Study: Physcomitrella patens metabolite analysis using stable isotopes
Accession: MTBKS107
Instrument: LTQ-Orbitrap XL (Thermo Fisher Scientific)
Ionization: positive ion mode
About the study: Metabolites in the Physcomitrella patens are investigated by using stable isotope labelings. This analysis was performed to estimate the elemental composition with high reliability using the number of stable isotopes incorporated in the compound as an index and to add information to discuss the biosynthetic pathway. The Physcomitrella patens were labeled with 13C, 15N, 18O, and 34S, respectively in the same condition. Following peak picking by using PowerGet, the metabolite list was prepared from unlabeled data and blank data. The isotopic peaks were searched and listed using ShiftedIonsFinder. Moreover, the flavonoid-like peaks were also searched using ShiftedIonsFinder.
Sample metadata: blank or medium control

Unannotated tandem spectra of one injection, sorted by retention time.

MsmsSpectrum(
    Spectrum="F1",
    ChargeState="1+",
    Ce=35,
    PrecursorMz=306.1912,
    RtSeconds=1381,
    ms2={114.970: 116, 194.178: 73, 225.153: 100, 228.825: 85, 232.195: 111, 242.139: 105, 243.030: 409, 257.018: 66, 260.175: 238, 261.030: 266, 264.018: 79, 265.063: 999, 265.998: 92, 271.044: 63, 275.697: 102, 283.036: 247, 288.106: 500, 289.008: 105}
)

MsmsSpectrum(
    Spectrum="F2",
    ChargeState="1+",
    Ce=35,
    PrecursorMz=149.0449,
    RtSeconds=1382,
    ms2={103.141: 49, 121.122: 57, 131.153: 21, 132.967: 999}
)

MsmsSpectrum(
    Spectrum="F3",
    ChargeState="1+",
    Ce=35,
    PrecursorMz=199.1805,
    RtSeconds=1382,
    ms2={74.064: 584, 100.045: 222, 117.099: 48, 139.181: 21, 152.912: 30, 158.036: 999, 163.158: 34, 181.068: 171, 189.982: 22}
)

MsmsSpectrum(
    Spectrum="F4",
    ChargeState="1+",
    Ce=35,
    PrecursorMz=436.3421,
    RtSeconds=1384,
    ms2={148.983: 23, 355.163: 30, 373.318: 22, 390.428: 235, 391.043: 999, 418.175: 23, 418.956: 24}
)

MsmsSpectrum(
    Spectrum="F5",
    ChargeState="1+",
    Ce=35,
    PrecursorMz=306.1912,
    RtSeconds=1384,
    ms2={115.093: 201, 124.978: 163, 138.031: 137, 169.137: 114, 186.978: 171, 217.942: 72, 224.084: 75, 231.986: 158, 242.939: 475, 260.287: 300, 261.111: 319, 264.031: 188, 265.176: 999, 267.911: 80, 275.778: 62, 283.085: 257, 288.031: 375, 289.043: 150}
)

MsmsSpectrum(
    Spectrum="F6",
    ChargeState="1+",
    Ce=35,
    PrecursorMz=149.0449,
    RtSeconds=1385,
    ms2={93.132: 27, 103.126: 77, 117.122: 24, 121.018: 68, 131.075: 30, 132.979: 999}
)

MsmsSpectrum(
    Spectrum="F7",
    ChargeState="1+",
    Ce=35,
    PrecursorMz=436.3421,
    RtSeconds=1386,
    ms2={355.008: 33, 373.029: 25, 390.232: 85, 391.001: 999}
)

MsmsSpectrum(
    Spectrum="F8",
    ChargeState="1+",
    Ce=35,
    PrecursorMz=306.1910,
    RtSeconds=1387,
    ms2={129.021: 34, 169.079: 79, 184.969: 218, 187.039: 129, 207.024: 45, 208.905: 58, 218.073: 43, 229.893: 85, 232.180: 125, 242.783: 615, 260.016: 94, 261.155: 276, 265.096: 999, 275.910: 80, 283.009: 117, 287.999: 273, 288.863: 65, 297.149: 81}
)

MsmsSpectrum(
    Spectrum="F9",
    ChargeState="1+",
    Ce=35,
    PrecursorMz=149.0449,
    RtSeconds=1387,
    ms2={103.103: 67, 117.079: 31, 121.135: 59, 131.100: 20, 133.076: 999}
)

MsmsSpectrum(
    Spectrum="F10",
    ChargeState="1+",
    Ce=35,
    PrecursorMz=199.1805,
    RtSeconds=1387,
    ms2={72.037: 34, 74.033: 682, 100.079: 271, 127.010: 33, 139.100: 22, 153.092: 40, 157.979: 999, 163.189: 36, 181.011: 140}
)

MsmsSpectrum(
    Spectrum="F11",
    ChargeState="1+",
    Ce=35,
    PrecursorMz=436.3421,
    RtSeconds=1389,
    ms2={390.264: 46, 390.983: 999, 419.058: 25}
)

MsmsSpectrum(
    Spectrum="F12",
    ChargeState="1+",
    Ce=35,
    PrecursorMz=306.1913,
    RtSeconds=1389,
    ms2={115.106: 86, 125.159: 105, 184.989: 108, 187.161: 84, 214.875: 142, 225.280: 114, 232.100: 101, 243.203: 133, 246.228: 128, 260.280: 92, 261.094: 213, 265.088: 999, 275.830: 93, 282.965: 379, 287.818: 112, 288.721: 284, 292.980: 127, 296.844: 137}
)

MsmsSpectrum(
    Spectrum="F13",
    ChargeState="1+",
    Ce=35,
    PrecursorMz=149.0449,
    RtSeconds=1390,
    ms2={103.098: 34, 121.118: 51, 133.016: 999}
)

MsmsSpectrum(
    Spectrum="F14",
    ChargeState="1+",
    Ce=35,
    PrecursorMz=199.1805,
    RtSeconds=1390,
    ms2={100.009: 237, 117.099: 33, 126.985: 20, 153.107: 62, 155.143: 21, 158.013: 999, 163.131: 37, 181.146: 179, 184.050: 22}
)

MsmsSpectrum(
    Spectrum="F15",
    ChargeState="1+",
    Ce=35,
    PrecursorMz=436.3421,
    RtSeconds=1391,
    ms2={149.058: 31, 355.061: 34, 373.145: 21, 390.405: 155, 391.061: 999}
)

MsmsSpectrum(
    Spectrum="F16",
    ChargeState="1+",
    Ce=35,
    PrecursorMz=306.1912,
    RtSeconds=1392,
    ms2={125.127: 71, 143.000: 113, 184.984: 140, 187.086: 319, 192.204: 89, 215.072: 424, 219.251: 80, 221.781: 168, 225.111: 64, 242.829: 961, 259.783: 110, 262.110: 61, 265.220: 999, 270.112: 290, 277.960: 74, 282.910: 577, 288.045: 593, 289.101: 736}
)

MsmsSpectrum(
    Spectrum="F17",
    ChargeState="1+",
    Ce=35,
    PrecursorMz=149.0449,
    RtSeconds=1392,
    ms2={121.104: 75, 130.992: 21, 133.028: 999}
)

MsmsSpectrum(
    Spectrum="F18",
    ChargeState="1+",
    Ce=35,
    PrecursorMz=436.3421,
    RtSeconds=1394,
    ms2={354.875: 52, 372.962: 30, 390.357: 123, 391.117: 999}
)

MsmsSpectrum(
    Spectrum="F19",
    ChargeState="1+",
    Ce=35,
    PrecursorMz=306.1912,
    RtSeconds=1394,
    ms2={115.133: 178, 124.942: 121, 143.119: 246, 169.173: 144, 187.081: 443, 187.898: 121, 214.836: 324, 225.103: 112, 242.912: 596, 245.964: 116, 260.122: 205, 260.974: 130, 265.001: 999, 275.921: 140, 282.918: 492, 288.083: 745, 289.015: 203, 298.206: 140}
)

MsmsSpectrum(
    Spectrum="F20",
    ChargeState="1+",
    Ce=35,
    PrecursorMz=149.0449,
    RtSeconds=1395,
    ms2={107.039: 33, 121.047: 58, 133.042: 999}
)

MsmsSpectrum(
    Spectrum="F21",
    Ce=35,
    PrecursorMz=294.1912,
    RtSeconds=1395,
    ms2={101.118: 59, 230.770: 274, 236.212: 29, 249.088: 999, 252.970: 121, 276.196: 104}
)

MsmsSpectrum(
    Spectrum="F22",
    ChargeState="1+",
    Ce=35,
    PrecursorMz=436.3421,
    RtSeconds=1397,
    ms2={354.850: 21, 391.024: 999, 418.088: 23}
)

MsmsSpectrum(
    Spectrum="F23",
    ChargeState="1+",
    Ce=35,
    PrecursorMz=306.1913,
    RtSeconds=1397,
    ms2={124.944: 53, 163.120: 80, 169.213: 51, 184.823: 71, 186.941: 690, 214.965: 110, 223.153: 57, 225.087: 69, 243.264: 277, 261.195: 342, 262.154: 106, 262.946: 87, 265.053: 999, 270.316: 220, 283.126: 233, 288.126: 378, 289.043: 236, 299.921: 89}
)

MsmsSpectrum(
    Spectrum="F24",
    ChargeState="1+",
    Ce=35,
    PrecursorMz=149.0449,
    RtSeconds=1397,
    ms2={121.072: 55, 131.104: 39, 133.026: 999}
)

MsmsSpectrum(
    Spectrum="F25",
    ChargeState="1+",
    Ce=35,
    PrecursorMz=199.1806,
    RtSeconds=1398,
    ms2={74.062: 662, 100.116: 197, 117.097: 65, 127.130: 24, 139.083: 30, 153.089: 35, 155.074: 22, 158.103: 999, 163.080: 25, 171.174: 33, 181.173: 200, 190.224: 38}
)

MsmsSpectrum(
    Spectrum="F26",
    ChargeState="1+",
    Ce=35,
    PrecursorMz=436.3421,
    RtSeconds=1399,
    ms2={372.991: 41, 390.955: 999}
)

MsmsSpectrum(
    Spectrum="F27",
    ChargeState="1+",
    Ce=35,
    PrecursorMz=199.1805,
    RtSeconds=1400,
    ms2={100.098: 226, 117.132: 53, 139.053: 23, 153.137: 34, 158.075: 999, 163.104: 28, 171.102: 20, 181.157: 225}
)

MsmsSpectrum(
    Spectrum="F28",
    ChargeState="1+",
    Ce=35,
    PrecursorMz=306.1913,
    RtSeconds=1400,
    ms2={97.074: 61, 125.139: 62, 142.894: 148, 186.918: 624, 214.982: 142, 225.029: 65, 229.903: 57, 241.855: 176, 242.943: 729, 260.120: 220, 261.075: 297, 264.096: 58, 265.006: 999, 275.304: 87, 276.161: 67, 283.029: 141, 288.117: 266, 288.981: 307}
)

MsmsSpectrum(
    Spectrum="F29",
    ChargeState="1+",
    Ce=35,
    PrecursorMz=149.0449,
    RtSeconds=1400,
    ms2={107.036: 33, 121.079: 93, 131.017: 48, 133.045: 999}
)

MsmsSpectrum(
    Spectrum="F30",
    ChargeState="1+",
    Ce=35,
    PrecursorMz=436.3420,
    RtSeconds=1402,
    ms2={337.263: 23, 355.402: 40, 390.236: 89, 391.069: 999, 417.876: 42}
)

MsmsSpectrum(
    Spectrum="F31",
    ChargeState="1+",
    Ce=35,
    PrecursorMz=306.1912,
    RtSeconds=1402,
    ms2={115.106: 53, 143.022: 73, 185.198: 76, 186.962: 576, 215.082: 218, 232.031: 66, 243.294: 273, 248.291: 103, 259.997: 154, 261.022: 304, 264.010: 51, 265.127: 999, 267.152: 62, 269.985: 123, 282.751: 94, 287.977: 327, 288.696: 96, 299.724: 139}
)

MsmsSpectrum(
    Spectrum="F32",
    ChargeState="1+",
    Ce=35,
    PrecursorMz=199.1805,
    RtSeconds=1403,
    ms2={126.964: 20, 141.116: 31, 157.978: 999, 163.185: 50, 171.173: 32, 181.116: 240}
)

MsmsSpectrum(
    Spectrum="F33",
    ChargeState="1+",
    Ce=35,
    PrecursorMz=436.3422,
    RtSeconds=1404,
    ms2={149.087: 21, 355.217: 35, 391.002: 999}
)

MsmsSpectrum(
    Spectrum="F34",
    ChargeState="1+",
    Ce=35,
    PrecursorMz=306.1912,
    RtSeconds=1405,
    ms2={97.059: 60, 115.072: 73, 169.154: 82, 184.925: 213, 186.869: 523, 214.879: 159, 231.981: 54, 242.844: 437, 247.066: 47, 250.197: 41, 260.232: 129, 261.057: 429, 265.158: 999, 271.073: 41, 282.050: 63, 282.896: 251, 288.142: 387, 289.090: 119}
)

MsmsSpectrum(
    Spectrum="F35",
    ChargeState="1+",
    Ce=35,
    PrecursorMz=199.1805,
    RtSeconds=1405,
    ms2={74.024: 677, 100.000: 237, 153.077: 24, 157.966: 999, 163.074: 55, 181.059: 205}
)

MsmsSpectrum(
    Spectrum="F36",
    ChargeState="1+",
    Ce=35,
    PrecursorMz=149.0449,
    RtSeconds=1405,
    ms2={93.100: 22, 107.065: 35, 121.104: 75, 131.024: 41, 133.017: 999}
)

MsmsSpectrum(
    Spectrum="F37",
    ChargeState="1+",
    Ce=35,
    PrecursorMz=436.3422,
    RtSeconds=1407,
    ms2={355.149: 26, 372.703: 34, 390.943: 999}
)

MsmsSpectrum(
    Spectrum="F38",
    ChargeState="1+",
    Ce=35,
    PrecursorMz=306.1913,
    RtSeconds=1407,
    ms2={97.014: 62, 115.013: 86, 168.979: 92, 187.119: 542, 215.050: 139, 219.092: 55, 224.936: 179, 232.225: 112, 242.871: 254, 259.918: 92, 260.910: 289, 265.125: 999, 271.284: 78, 278.191: 222, 282.929: 179, 288.177: 353, 288.952: 72, 301.122: 51}
)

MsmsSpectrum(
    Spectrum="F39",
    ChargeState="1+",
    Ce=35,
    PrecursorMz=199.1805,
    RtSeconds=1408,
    ms2={74.068: 544, 100.068: 216, 153.167: 20, 157.968: 999, 163.104: 30, 181.062: 213, 184.139: 21, 189.844: 30}
)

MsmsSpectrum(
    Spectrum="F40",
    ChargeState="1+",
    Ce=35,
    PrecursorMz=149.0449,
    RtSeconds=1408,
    ms2={107.144: 36, 121.125: 42, 131.038: 33, 133.050: 999}
)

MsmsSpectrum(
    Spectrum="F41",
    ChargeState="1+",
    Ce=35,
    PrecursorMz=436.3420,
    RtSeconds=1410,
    ms2={278.927: 21, 373.200: 26, 390.435: 263, 391.154: 999}
)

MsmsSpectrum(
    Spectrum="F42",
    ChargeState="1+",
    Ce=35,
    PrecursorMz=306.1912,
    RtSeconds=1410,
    ms2={97.104: 64, 124.979: 83, 145.027: 94, 169.193: 130, 185.152: 95, 187.086: 820, 225.210: 92, 242.912: 789, 260.061: 277, 260.914: 418, 262.169: 104, 264.146: 154, 265.088: 999, 270.186: 102, 283.008: 203, 287.887: 538, 289.139: 183, 296.903: 57}
)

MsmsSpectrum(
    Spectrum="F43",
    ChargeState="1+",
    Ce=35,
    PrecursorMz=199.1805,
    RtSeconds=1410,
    ms2={100.028: 226, 117.066: 73, 126.967: 27, 139.112: 23, 153.160: 31, 157.973: 999, 171.074: 21, 181.165: 235, 190.036: 28}
)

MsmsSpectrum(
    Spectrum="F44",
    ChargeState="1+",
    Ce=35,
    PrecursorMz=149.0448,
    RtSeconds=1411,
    ms2={107.111: 30, 121.122: 61, 133.051: 999}
)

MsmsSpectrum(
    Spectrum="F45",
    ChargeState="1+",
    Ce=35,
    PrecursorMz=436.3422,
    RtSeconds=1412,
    ms2={391.002: 999, 394.956: 21, 418.126: 53}
)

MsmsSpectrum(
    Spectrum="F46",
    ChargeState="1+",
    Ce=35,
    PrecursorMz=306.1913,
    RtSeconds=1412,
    ms2={125.044: 179, 169.060: 133, 183.201: 74, 187.181: 188, 207.139: 61, 215.018: 127, 219.192: 50, 242.233: 121, 243.039: 400, 260.029: 145, 261.008: 469, 262.155: 66, 265.050: 999, 271.190: 100, 278.096: 48, 282.952: 216, 288.076: 455, 289.034: 320}
)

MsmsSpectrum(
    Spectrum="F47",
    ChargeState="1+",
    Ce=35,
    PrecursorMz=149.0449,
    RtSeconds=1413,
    ms2={107.105: 35, 121.162: 49, 131.055: 37, 133.006: 999}
)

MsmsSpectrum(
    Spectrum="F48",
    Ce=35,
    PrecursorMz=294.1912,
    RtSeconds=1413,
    ms2={100.983: 49, 121.146: 58, 123.156: 27, 181.181: 29, 236.095: 23, 249.042: 999, 249.850: 32, 252.880: 80, 253.882: 21, 276.110: 136}
)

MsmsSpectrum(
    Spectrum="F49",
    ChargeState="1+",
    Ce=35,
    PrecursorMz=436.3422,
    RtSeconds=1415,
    ms2={354.889: 25, 390.346: 85, 391.057: 999, 417.976: 26}
)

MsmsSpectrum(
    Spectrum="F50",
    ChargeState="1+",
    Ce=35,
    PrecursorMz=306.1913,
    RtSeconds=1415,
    ms2={114.889: 51, 139.071: 83, 186.981: 487, 215.091: 116, 232.108: 57, 234.283: 75, 243.283: 112, 246.001: 95, 260.052: 113, 261.040: 214, 265.157: 999, 271.015: 57, 282.210: 72, 282.955: 98, 288.034: 611, 288.951: 104, 291.109: 67, 300.298: 76}
)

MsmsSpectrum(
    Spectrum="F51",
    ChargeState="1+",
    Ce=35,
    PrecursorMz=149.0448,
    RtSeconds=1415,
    ms2={121.146: 80, 128.062: 21, 131.156: 36, 133.014: 999}
)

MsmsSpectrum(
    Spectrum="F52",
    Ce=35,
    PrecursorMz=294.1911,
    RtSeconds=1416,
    ms2={123.130: 36, 180.894: 43, 220.013: 60, 230.800: 287, 249.074: 999, 252.012: 21, 252.943: 58, 276.117: 169, 276.978: 52}
)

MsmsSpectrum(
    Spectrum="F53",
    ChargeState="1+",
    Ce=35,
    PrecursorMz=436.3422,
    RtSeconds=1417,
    ms2={390.979: 999, 400.072: 22, 417.965: 42}
)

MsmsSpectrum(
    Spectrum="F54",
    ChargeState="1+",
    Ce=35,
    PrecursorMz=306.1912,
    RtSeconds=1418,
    ms2={124.931: 64, 130.842: 44, 169.067: 77, 184.991: 73, 186.836: 395, 214.808: 218, 232.109: 74, 242.230: 190, 243.083: 269, 261.110: 513, 265.046: 999, 276.111: 61, 283.078: 192, 285.356: 45, 288.029: 470, 289.113: 140, 296.857: 134, 302.348: 49}
)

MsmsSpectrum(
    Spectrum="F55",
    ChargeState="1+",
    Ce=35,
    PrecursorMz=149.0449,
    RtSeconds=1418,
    ms2={107.104: 34, 121.045: 85, 131.094: 25, 132.992: 999}
)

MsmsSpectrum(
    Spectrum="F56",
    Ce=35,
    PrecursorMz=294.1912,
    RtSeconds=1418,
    ms2={101.084: 54, 123.135: 25, 173.057: 29, 220.042: 22, 230.806: 240, 249.005: 999, 252.966: 34, 258.071: 30, 276.103: 72, 277.000: 57}
)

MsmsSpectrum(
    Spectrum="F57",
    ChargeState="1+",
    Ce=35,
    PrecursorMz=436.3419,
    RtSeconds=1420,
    ms2={149.057: 27, 260.744: 24, 279.002: 23, 355.286: 25, 390.979: 999, 418.182: 49}
)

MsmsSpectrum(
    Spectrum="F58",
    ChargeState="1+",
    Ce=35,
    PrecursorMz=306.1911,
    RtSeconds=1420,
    ms2={98.052: 50, 143.022: 81, 160.861: 55, 185.037: 114, 187.040: 705, 199.049: 67, 208.256: 108, 214.936: 73, 221.100: 58, 225.064: 56, 242.849: 577, 261.180: 217, 265.017: 999, 278.317: 72, 283.061: 136, 288.214: 455, 289.053: 115, 291.268: 60}
)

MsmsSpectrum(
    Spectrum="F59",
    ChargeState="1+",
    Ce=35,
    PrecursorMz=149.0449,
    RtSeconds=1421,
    ms2={107.151: 24, 121.166: 45, 133.019: 999}
)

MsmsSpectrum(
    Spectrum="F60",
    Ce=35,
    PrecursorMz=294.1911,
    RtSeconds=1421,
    ms2={101.060: 46, 120.988: 25, 122.913: 72, 173.101: 33, 181.177: 60, 220.254: 31, 230.206: 68, 230.992: 311, 234.130: 25, 249.092: 999, 253.108: 70, 270.773: 23, 276.063: 214, 277.013: 30, 279.027: 25}
)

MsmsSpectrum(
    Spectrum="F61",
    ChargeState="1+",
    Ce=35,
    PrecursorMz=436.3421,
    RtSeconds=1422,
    ms2={372.979: 52, 390.326: 109, 391.020: 999, 394.788: 21}
)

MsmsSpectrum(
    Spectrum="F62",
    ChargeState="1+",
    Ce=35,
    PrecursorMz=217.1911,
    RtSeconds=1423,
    ms2={105.106: 21, 172.128: 999, 176.130: 25}
)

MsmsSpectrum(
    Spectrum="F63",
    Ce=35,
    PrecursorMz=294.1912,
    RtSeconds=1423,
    ms2={101.041: 98, 121.058: 25, 123.080: 44, 181.127: 29, 220.162: 21, 240.080: 22, 249.064: 999, 252.997: 57, 259.159: 24, 271.048: 20, 276.025: 128}
)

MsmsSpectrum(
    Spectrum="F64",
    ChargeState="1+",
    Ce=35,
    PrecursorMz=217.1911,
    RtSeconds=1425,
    ms2={172.114: 999, 175.946: 20}
)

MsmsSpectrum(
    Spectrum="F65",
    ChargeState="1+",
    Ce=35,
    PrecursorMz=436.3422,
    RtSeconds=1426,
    ms2={355.199: 49, 391.015: 999, 400.924: 26, 418.307: 44}
)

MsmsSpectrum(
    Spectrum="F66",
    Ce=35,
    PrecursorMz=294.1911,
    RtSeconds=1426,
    ms2={101.097: 65, 120.952: 27, 123.108: 47, 181.047: 50, 219.996: 25, 221.119: 27, 230.790: 290, 249.098: 999, 253.010: 43, 258.320: 23, 269.326: 27, 270.932: 24, 276.013: 248}
)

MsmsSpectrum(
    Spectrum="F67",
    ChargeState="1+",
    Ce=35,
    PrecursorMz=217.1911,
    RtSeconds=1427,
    ms2={172.112: 999, 176.014: 21, 199.223: 28}
)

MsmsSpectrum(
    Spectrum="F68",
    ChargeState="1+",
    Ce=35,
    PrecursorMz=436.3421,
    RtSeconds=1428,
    ms2={355.246: 40, 372.801: 31, 390.939: 999, 418.220: 22}
)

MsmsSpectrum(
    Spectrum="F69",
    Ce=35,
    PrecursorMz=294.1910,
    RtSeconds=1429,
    ms2={101.084: 41, 113.022: 20, 115.037: 38, 121.048: 26, 123.120: 115, 181.090: 62, 230.939: 370, 249.058: 999, 252.950: 63, 258.215: 23, 276.203: 234, 285.076: 20, 286.171: 21}
)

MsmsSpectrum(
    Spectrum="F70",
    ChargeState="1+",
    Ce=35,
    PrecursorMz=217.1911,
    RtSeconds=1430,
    ms2={88.985: 21, 172.219: 999}
)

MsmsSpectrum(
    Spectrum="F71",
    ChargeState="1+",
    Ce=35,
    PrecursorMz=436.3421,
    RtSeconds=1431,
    ms2={355.342: 51, 372.942: 63, 390.437: 168, 391.091: 999, 419.068: 21}
)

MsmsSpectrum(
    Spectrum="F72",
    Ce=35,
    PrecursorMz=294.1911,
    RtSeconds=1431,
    ms2={101.141: 85, 115.135: 32, 123.009: 85, 173.087: 39, 181.079: 66, 217.238: 26, 219.989: 28, 230.199: 56, 230.964: 329, 234.204: 22, 249.200: 999, 251.144: 31, 252.928: 83, 266.106: 22, 274.708: 23, 276.232: 135, 276.963: 32, 284.970: 47}
)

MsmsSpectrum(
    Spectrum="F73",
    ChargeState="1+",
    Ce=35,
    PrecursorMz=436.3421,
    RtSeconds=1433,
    ms2={149.074: 23, 259.771: 22, 279.079: 32, 355.164: 22, 373.325: 25, 389.670: 20, 390.979: 999, 395.193: 48, 418.154: 40}
)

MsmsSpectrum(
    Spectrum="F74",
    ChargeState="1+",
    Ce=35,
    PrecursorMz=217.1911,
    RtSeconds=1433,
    ms2={89.020: 28, 105.084: 30, 171.179: 50, 172.123: 999, 175.072: 24, 199.186: 69}
)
